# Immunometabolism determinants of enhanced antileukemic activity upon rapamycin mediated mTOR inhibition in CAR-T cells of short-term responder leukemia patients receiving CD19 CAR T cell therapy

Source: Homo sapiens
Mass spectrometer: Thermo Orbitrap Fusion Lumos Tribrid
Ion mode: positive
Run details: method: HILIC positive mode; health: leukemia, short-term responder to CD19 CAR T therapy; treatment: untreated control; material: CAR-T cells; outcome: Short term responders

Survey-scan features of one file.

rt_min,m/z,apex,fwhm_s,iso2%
1.70,198.149,3.0e5,11,-
1.70,518.353,1.8e5,4,-
1.70,289.293,1.8e5,8,-
1.70,272.222,1.7e5,4,-
1.70,243.207,1.3e5,2,-
1.70,321.315,1.2e5,29,-
1.71,124.076,2.0e5,9,-
1.71,239.106,1.2e5,34,-
1.72,416.285,2.6e5,4,-
1.72,401.160,1.4e5,5,-
1.72,196.097,1.3e5,2,-
1.73,89.060,5.0e5,21,-
1.73,179.118,2.7e5,8,-
1.73,207.149,1.4e5,5,-
1.74,97.040,2.5e5,4,-
1.75,339.289,1.0e6,12,-
1.75,562.379,1.7e5,4,-
1.75,123.060,1.2e5,9,-
1.75,337.274,1.7e5,9,-
1.75,297.191,1.2e5,3,-
1.75,373.098,1.2e5,12,-
1.76,460.311,2.3e5,5,-
1.77,340.293,2.4e5,11,-
1.77,289.007,2.1e5,3,-
1.77,314.218,1.7e5,5,-
1.77,748.527,1.2e5,18,-
1.77,341.305,1.2e5,18,-
1.78,702.542,2.2e5,14,-
1.78,251.975,1.3e5,3,-
1.78,183.076,1.2e5,2,-
1.79,167.154,1.4e5,12,-
1.80,121.966,1.3e6,14,-
1.81,504.337,1.5e5,5,-
1.81,153.139,1.3e5,70,-
1.81,707.541,1.2e5,11,-
1.82,89.060,1.3e6,2,-
1.82,212.149,8.7e5,5,-
1.83,89.071,3.5e5,4,-
1.83,177.112,2.3e5,5,-
1.83,240.181,1.5e5,4,-
1.84,133.086,7.4e5,6,-
1.84,299.149,4.0e5,4,-
1.84,394.155,2.6e5,7,-
1.84,358.244,2.6e5,5,-
1.84,198.185,2.5e5,8,-
1.84,165.076,2.1e5,3,-
1.84,321.131,1.7e5,12,-
1.84,629.195,1.4e5,49,-
1.84,550.628,1.4e5,16,-
1.85,130.086,3.3e5,6,-
1.86,266.173,1.9e5,6,-
1.86,730.573,1.6e5,22,-
1.86,400.379,1.5e5,12,-
1.87,80.049,1.4e6,2,-
1.87,230.248,2.4e5,49,-
1.87,245.194,2.2e5,6,-
1.87,101.071,1.3e5,10,-
1.87,792.552,1.2e5,5,-
1.88,785.500,1.8e5,4,-
1.88,256.264,1.5e5,36,-
1.88,274.165,1.4e5,33,-
1.89,647.458,8.8e5,23,-
1.89,139.123,7.7e5,15,-
1.89,96.044,3.1e5,6,-
1.89,725.530,2.0e5,21,-
1.89,79.042,1.8e5,8,-
1.89,184.108,1.4e5,38,-
1.89,290.269,1.4e5,22,-
1.89,766.536,1.3e5,16,-
1.89,139.050,1.2e5,79,-
1.90,119.060,7.7e5,4,-
1.90,179.035,2.8e5,9,-
1.90,208.154,2.5e5,5,-
1.90,396.979,1.2e5,17,-
1.91,239.149,9.8e5,6,-
1.91,250.025,5.9e5,218,-
1.91,211.993,3.8e5,62,-
1.91,256.176,2.8e5,5,-
1.91,701.559,1.6e5,15,-
1.91,402.270,1.5e5,6,-
1.92,208.999,2.4e5,203,-
1.92,261.131,1.3e5,6,-
1.92,787.667,1.2e5,18,-
1.93,271.014,7.7e5,210,-
1.94,100.076,7.1e5,12,-
1.94,445.120,1.4e5,25,-
1.94,719.541,1.4e5,35,-
1.94,181.033,1.3e5,33,-
1.95,210.009,4.3e5,208,-
1.95,815.698,3.7e5,178,-
1.95,650.644,2.3e5,5,-
1.95,137.065,1.8e5,46,-
1.95,814.712,1.6e5,4,-
1.95,446.296,1.3e5,6,-
1.97,165.983,2.3e5,141,-
1.98,247.094,4.2e5,85,-
1.98,624.628,1.5e5,4,-
1.99,230.004,2.3e5,61,-
1.99,786.681,2.1e5,5,-
1.99,181.122,1.3e5,33,-
2.00,139.123,7.8e5,18,-
2.00,300.202,4.5e5,5,-
2.00,283.175,3.1e5,6,-
2.00,453.369,1.7e5,6,-
2.00,107.060,1.3e5,49,-
2.01,212.164,3.2e5,8,-
2.01,230.175,2.6e5,8,-
2.02,144.987,4.4e5,8,-
2.02,144.988,3.9e5,28,-
2.02,632.633,2.9e5,5,-
2.02,268.998,1.3e5,23,-
2.02,794.685,3.3e5,5,-
2.02,152.090,1.6e5,46,-
2.03,812.695,1.0e6,6,-
2.03,81.045,8.0e5,4,-
2.03,148.097,6.4e5,11,-
2.03,630.618,3.7e5,5,-
2.04,810.680,1.1e6,5,-
2.04,792.670,3.7e5,5,-
2.04,164.007,1.3e5,40,-
2.04,633.637,1.3e5,5,-
2.04,766.537,1.3e5,27,-
2.04,648.629,1.2e5,4,-
2.05,121.966,1.5e6,12,-
2.05,816.702,2.3e5,26,-
2.05,570.457,1.2e5,15,-
2.05,410.238,1.2e5,9,-
2.06,81.045,7.7e5,7,-
2.06,604.603,1.6e5,6,-
2.07,784.665,5.3e5,5,-
2.07,766.654,2.3e5,4,-
2.07,327.202,1.3e5,5,-
2.07,310.919,1.3e5,48,-
2.08,756.633,1.2e5,4,-
2.09,540.535,4.6e5,5,-
2.10,344.228,3.1e5,8,-
2.10,113.071,1.2e5,33,-
2.11,702.587,5.2e5,5,-
2.12,254.248,2.2e5,9,-
2.13,103.955,1.5e6,20,-
2.13,354.337,1.2e5,51,-
2.14,135.080,2.1e5,9,-
2.14,321.131,1.6e5,6,-
2.15,299.149,3.0e5,6,-
2.15,150.055,1.9e5,6,-
2.15,165.076,1.5e5,5,-
2.15,280.191,1.3e5,47,-
2.16,168.065,3.0e5,10,-
2.17,123.055,8.1e5,8,-
2.17,388.254,2.2e5,6,-
2.17,728.603,1.5e5,5,-
2.17,714.588,1.4e5,4,-
2.17,504.041,1.2e5,33,-
2.18,166.097,7.1e5,307,-
2.18,168.983,2.5e5,65,-
2.18,246.243,1.4e5,27,-
2.19,264.269,2.4e5,5,-
2.19,748.527,1.2e5,29,-
2.19,231.124,1.2e5,19,-
2.20,682.561,1.2e6,5,9
2.20,520.509,1.1e6,6,-
2.20,81.045,6.9e5,3,-
2.20,97.076,6.2e5,20,-
2.20,102.131,4.4e5,12,-
2.20,316.321,3.9e5,7,-
2.20,502.498,1.5e5,5,-
2.21,144.974,2.5e5,5,-
2.21,722.554,1.8e5,5,-
2.21,538.519,1.8e5,5,-
2.23,100.076,7.0e5,15,-
2.24,144.988,3.8e5,37,-
2.24,104.992,2.1e5,22,-
2.25,121.966,1.3e6,8,-
2.25,432.280,1.9e5,7,-
2.26,81.045,7.9e5,5,-
2.26,144.993,1.4e5,12,-
2.26,98.984,1.2e5,36,-
2.27,288.290,1.2e6,6,-
2.27,102.123,1.7e5,6,-
2.28,139.123,7.8e5,2,-
2.28,410.239,1.4e5,5,-
2.28,672.540,1.2e5,4,-
2.28,408.223,1.2e5,33,-
2.29,157.974,1.3e5,52,-
2.30,396.979,1.3e5,51,-
2.30,378.212,1.2e5,72,-
2.33,139.123,8.5e5,5,-
2.33,293.175,1.2e5,40,-
2.33,476.305,1.2e5,13,-
2.34,146.973,1.5e5,10,-
2.37,402.358,1.3e5,52,-
2.37,610.184,1.2e5,28,-
2.39,97.076,5.7e5,4,-
2.42,97.076,7.1e5,16,-
2.42,438.298,1.8e5,7,-
2.42,151.112,1.6e5,46,-
2.43,125.096,1.2e5,18,-
2.45,123.092,1.3e5,86,-
2.46,805.548,1.8e5,21,-
2.46,139.988,1.5e5,13,-
